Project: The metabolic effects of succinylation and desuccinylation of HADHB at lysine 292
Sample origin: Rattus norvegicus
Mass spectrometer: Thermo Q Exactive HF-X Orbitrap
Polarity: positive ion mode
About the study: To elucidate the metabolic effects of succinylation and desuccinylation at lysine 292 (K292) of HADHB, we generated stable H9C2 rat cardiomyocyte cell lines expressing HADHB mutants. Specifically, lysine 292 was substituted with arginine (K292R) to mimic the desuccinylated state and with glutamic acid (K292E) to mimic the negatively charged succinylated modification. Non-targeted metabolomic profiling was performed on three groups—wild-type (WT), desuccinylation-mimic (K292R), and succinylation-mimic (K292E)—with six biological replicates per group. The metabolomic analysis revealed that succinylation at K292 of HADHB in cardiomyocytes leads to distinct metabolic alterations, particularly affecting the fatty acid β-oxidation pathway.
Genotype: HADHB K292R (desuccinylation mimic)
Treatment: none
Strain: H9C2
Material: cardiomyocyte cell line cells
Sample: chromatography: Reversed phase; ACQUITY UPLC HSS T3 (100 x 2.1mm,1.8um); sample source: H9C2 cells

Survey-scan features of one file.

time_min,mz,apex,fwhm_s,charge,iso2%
7.38,621.398,5.0e6,5,1,16
7.38,628.502,8.3e5,5,1,-
7.38,614.481,5.5e5,6,-,-
7.40,577.374,7.5e6,5,1,12
7.40,495.387,2.5e6,4,-,-
7.40,380.337,1.5e6,7,1,-
7.40,584.478,1.2e6,4,1,-
7.40,539.418,1.1e6,4,-,-
7.40,570.459,6.2e5,5,-,-
7.40,104.118,5.2e5,19,-,-
7.40,128.101,4.4e5,4,-,-
7.40,366.337,4.0e5,30,-,-
7.40,139.107,3.8e5,4,-,-
7.41,533.343,8.1e6,5,1,11
7.41,424.362,7.8e6,5,1,-
7.41,489.317,5.3e6,4,1,8
7.41,429.318,4.6e6,4,1,-
7.41,451.364,3.2e6,5,1,-
7.41,496.421,2.6e6,4,1,-
7.41,540.450,2.3e6,5,1,-
7.41,407.338,2.1e6,4,1,-
7.41,445.288,1.4e6,4,1,-
7.41,526.430,1.3e6,5,1,-
7.41,482.403,1.3e6,4,1,-
7.41,452.398,1.1e6,4,1,-
7.41,363.309,8.8e5,5,-,-
7.41,438.378,6.4e5,4,-,-
7.42,341.265,1.3e6,3,1,-
7.42,319.285,9.5e5,5,-,-
7.42,718.525,9.4e5,9,-,-
7.42,431.392,8.7e5,14,-,-
7.42,385.293,6.9e5,6,-,-
7.42,357.239,5.3e5,4,-,-
7.42,651.411,3.9e5,5,-,-
7.43,114.893,3.8e5,20,-,-
7.47,707.546,1.0e6,8,-,-
7.48,725.554,5.2e5,44,-,-
7.50,922.664,8.6e5,5,1,-
7.50,524.371,5.6e5,26,1,-
7.50,966.691,4.3e5,5,1,-
